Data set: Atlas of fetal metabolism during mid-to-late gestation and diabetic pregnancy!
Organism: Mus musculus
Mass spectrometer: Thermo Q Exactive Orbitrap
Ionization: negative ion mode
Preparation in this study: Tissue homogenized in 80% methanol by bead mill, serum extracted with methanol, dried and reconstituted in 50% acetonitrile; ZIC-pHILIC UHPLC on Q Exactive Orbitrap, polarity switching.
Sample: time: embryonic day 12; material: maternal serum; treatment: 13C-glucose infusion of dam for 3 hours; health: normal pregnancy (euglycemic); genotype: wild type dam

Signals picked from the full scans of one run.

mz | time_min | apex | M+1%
454.834 | 18.41 | 1.9e4 | -
558.762 | 18.41 | 1.4e4 | -
552.755 | 18.41 | 1.3e4 | -
330.858 | 18.47 | 3.6e4 | 28
200.956 | 18.53 | 9.5e4 | -
476.815 | 18.53 | 2.9e4 | -
266.928 | 18.59 | 3.6e4 | -
184.930 | 18.59 | 2.4e4 | -
442.828 | 18.59 | 2.3e4 | -
171.959 | 18.59 | 2.2e4 | -
310.884 | 18.59 | 1.7e4 | -
228.931 | 18.65 | 2.2e5 | -
316.891 | 18.65 | 2.6e4 | -
146.964 | 18.65 | 2.1e4 | -
95.004 | 18.65 | 1.6e4 | -
400.866 | 18.65 | 1.5e4 | -
452.798 | 18.65 | 1.3e4 | -
370.851 | 18.71 | 5.2e4 | -
188.938 | 18.89 | 3.3e5 | -
120.971 | 18.89 | 2.2e5 | -
183.028 | 18.89 | 8.6e4 | -
224.914 | 18.89 | 3.8e4 | -
312.913 | 18.89 | 3.3e4 | -
136.961 | 18.89 | 1.8e4 | -
542.788 | 18.95 | 1.3e4 | -
182.974 | 19.02 | 2.9e4 | -
300.916 | 19.02 | 2.4e4 | -
182.980 | 19.07 | 2.8e4 | -
430.817 | 19.07 | 2.3e4 | -
536.781 | 19.07 | 2.3e4 | -
78.957 | 19.07 | 2.2e4 | -
118.007 | 19.07 | 1.5e4 | -
120.011 | 19.07 | 1.4e4 | -
342.871 | 19.25 | 2.4e4 | -
320.889 | 19.32 | 2.7e4 | -
256.901 | 19.37 | 2.8e4 | -
182.987 | 19.44 | 7.8e4 | -
460.841 | 19.44 | 2.2e4 | -
264.907 | 19.50 | 1.7e4 | -
182.955 | 19.56 | 7.6e4 | -
234.944 | 19.56 | 5.6e4 | -
96.959 | 19.56 | 1.9e4 | -
178.902 | 19.56 | 1.3e4 | -
183.030 | 19.62 | 9.1e4 | -
182.956 | 19.62 | 7.2e4 | -
184.928 | 19.67 | 1.6e4 | -
272.921 | 19.74 | 2.4e4 | -
426.853 | 19.74 | 1.5e4 | -
101.059 | 19.80 | 3.2e5 | -
154.946 | 19.80 | 4.3e4 | -
182.998 | 19.80 | 2.5e4 | -
311.168 | 19.80 | 1.8e4 | -
354.877 | 19.85 | 1.3e5 | -
182.946 | 19.85 | 2.7e4 | -
182.897 | 19.92 | 8.0e4 | -
116.927 | 19.97 | 8.3e4 | -
376.859 | 19.97 | 7.2e4 | 18
118.950 | 20.03 | 3.3e4 | -
101.059 | 20.09 | 3.2e5 | -
182.938 | 20.09 | 9.0e4 | -
260.922 | 20.09 | 2.4e4 | -
95.003 | 20.15 | 1.8e4 | -
183.029 | 20.21 | 7.4e4 | -
182.899 | 20.21 | 5.4e4 | -
184.986 | 20.21 | 3.2e4 | -
184.895 | 20.21 | 1.7e4 | -
174.966 | 20.21 | 1.5e4 | -
94.982 | 20.21 | 1.5e4 | -
182.991 | 20.27 | 8.8e4 | -
158.942 | 20.33 | 4.0e4 | -
386.845 | 20.33 | 2.0e4 | -
294.910 | 20.39 | 7.3e4 | -
183.027 | 20.39 | 6.7e4 | -
514.798 | 20.39 | 1.5e4 | -
182.930 | 20.44 | 7.3e4 | -
182.988 | 20.51 | 8.8e4 | -
185.027 | 20.51 | 2.9e4 | -
182.942 | 20.51 | 2.2e4 | -
174.945 | 20.51 | 1.6e4 | -
183.029 | 20.56 | 7.9e4 | -
182.899 | 20.56 | 6.5e4 | -
182.946 | 20.56 | 2.6e4 | -
156.947 | 20.56 | 1.4e4 | -
318.856 | 20.56 | 1.4e4 | -
254.918 | 20.62 | 3.0e5 | -
160.963 | 20.62 | 3.9e4 | -
182.981 | 20.62 | 2.3e4 | -
332.895 | 20.68 | 9.6e4 | -
520.806 | 20.74 | 3.1e4 | -
194.963 | 20.74 | 3.1e4 | -
355.877 | 20.74 | 2.4e4 | -
294.923 | 20.74 | 1.5e4 | -
416.831 | 20.80 | 2.4e4 | -
378.857 | 20.91 | 1.5e4 | -
182.896 | 20.97 | 7.8e4 | -
183.026 | 20.97 | 7.0e4 | -
105.036 | 20.97 | 1.3e4 | -
336.866 | 21.03 | 7.9e4 | -
547.953 | 21.03 | 1.4e4 | -
337.866 | 21.03 | 1.4e4 | -
255.918 | 21.09 | 3.9e4 | -
154.958 | 21.15 | 1.0e5 | -
124.039 | 21.15 | 2.9e4 | -
196.927 | 21.15 | 1.3e4 | -
101.059 | 21.21 | 3.2e5 | -
194.951 | 21.21 | 2.0e5 | -
182.898 | 21.21 | 8.4e4 | -
184.893 | 21.21 | 2.7e4 | -
430.871 | 21.21 | 1.8e4 | -
566.838 | 21.21 | 1.5e4 | -
352.882 | 21.32 | 1.3e4 | -
276.900 | 21.38 | 4.0e4 | -
182.978 | 21.38 | 2.4e4 | -
288.069 | 21.38 | 1.8e4 | -
328.924 | 21.44 | 3.4e5 | 16
292.915 | 21.44 | 4.0e4 | -
492.858 | 21.44 | 2.1e4 | -
274.918 | 21.44 | 1.6e4 | -
101.059 | 21.49 | 3.3e5 | -
251.946 | 21.49 | 5.0e4 | -
198.948 | 21.49 | 3.2e4 | -
184.932 | 21.49 | 2.8e4 | -
372.913 | 21.49 | 1.7e4 | -
254.930 | 21.56 | 3.8e4 | -
252.943 | 21.56 | 3.5e4 | -
333.895 | 21.56 | 1.7e4 | -
198.916 | 21.56 | 1.5e4 | -
232.948 | 21.61 | 4.5e4 | -
312.902 | 21.61 | 1.5e4 | -
182.991 | 21.67 | 9.2e4 | -
184.988 | 21.67 | 3.4e4 | -
438.859 | 21.67 | 1.6e4 | -
134.984 | 21.73 | 9.1e4 | -
182.938 | 21.73 | 8.5e4 | -
178.974 | 21.73 | 3.8e4 | -
276.925 | 21.73 | 3.4e4 | -
370.892 | 21.73 | 2.9e4 | -
232.936 | 21.73 | 2.4e4 | -
314.885 | 21.79 | 2.0e5 | -
235.952 | 21.85 | 2.4e4 | -
525.971 | 21.85 | 1.7e4 | -
448.869 | 21.85 | 1.6e4 | -
630.776 | 21.85 | 1.5e4 | -
436.864 | 21.85 | 1.5e4 | -
272.929 | 21.85 | 1.3e4 | -
356.874 | 21.85 | 1.3e4 | -
234.956 | 21.91 | 1.3e4 | -
330.920 | 21.96 | 3.4e4 | -
176.940 | 21.96 | 3.1e4 | -
182.998 | 21.96 | 2.2e4 | -
125.023 | 21.96 | 1.4e4 | -
250.947 | 22.02 | 4.7e5 | -
101.059 | 22.02 | 3.1e5 | -
120.971 | 22.02 | 2.3e5 | -
154.971 | 22.02 | 6.8e4 | -
316.881 | 22.02 | 2.3e4 | -
492.833 | 22.02 | 2.1e4 | -
526.846 | 22.02 | 1.9e4 | -
245.976 | 22.02 | 1.6e4 | -
182.895 | 22.14 | 8.0e4 | -
315.884 | 22.14 | 3.4e4 | -
182.946 | 22.14 | 2.6e4 | -
352.894 | 22.14 | 2.2e4 | -
195.950 | 22.14 | 1.3e4 | -
532.851 | 22.14 | 1.3e4 | -
388.890 | 22.14 | 1.3e4 | -
172.969 | 22.19 | 4.3e5 | -
184.894 | 22.19 | 2.7e4 | -
447.994 | 22.19 | 1.9e4 | -
173.969 | 22.25 | 2.2e4 | -
414.881 | 22.25 | 1.5e4 | -
183.027 | 22.31 | 7.0e4 | -
176.934 | 22.31 | 6.6e4 | -
256.915 | 22.31 | 2.4e4 | -
354.902 | 22.31 | 2.4e4 | -
179.054 | 22.37 | 3.5e4 | -
243.979 | 22.42 | 4.0e4 | -
308.056 | 22.42 | 1.4e4 | -
82.028 | 22.54 | 1.3e4 | -
114.950 | 22.65 | 4.7e4 | -
112.934 | 22.65 | 2.0e4 | -
214.909 | 22.65 | 1.3e4 | -
122.966 | 22.71 | 4.3e5 | -
184.966 | 22.71 | 1.8e5 | -
206.948 | 22.71 | 1.2e5 | -
166.956 | 22.71 | 1.2e5 | -
162.959 | 22.71 | 8.6e4 | -
182.987 | 22.71 | 8.1e4 | -
182.898 | 22.71 | 7.1e4 | -
109.039 | 22.71 | 3.0e4 | -
136.050 | 22.71 | 1.9e4 | -
113.034 | 22.71 | 1.7e4 | -
125.034 | 22.71 | 1.7e4 | -
400.866 | 22.71 | 1.3e4 | -
290.028 | 22.77 | 8.2e4 | -
312.010 | 22.77 | 7.5e4 | -
294.902 | 22.77 | 7.5e4 | -
106.039 | 22.77 | 4.5e4 | -
272.018 | 22.77 | 4.5e4 | -
334.894 | 22.77 | 4.1e4 | -
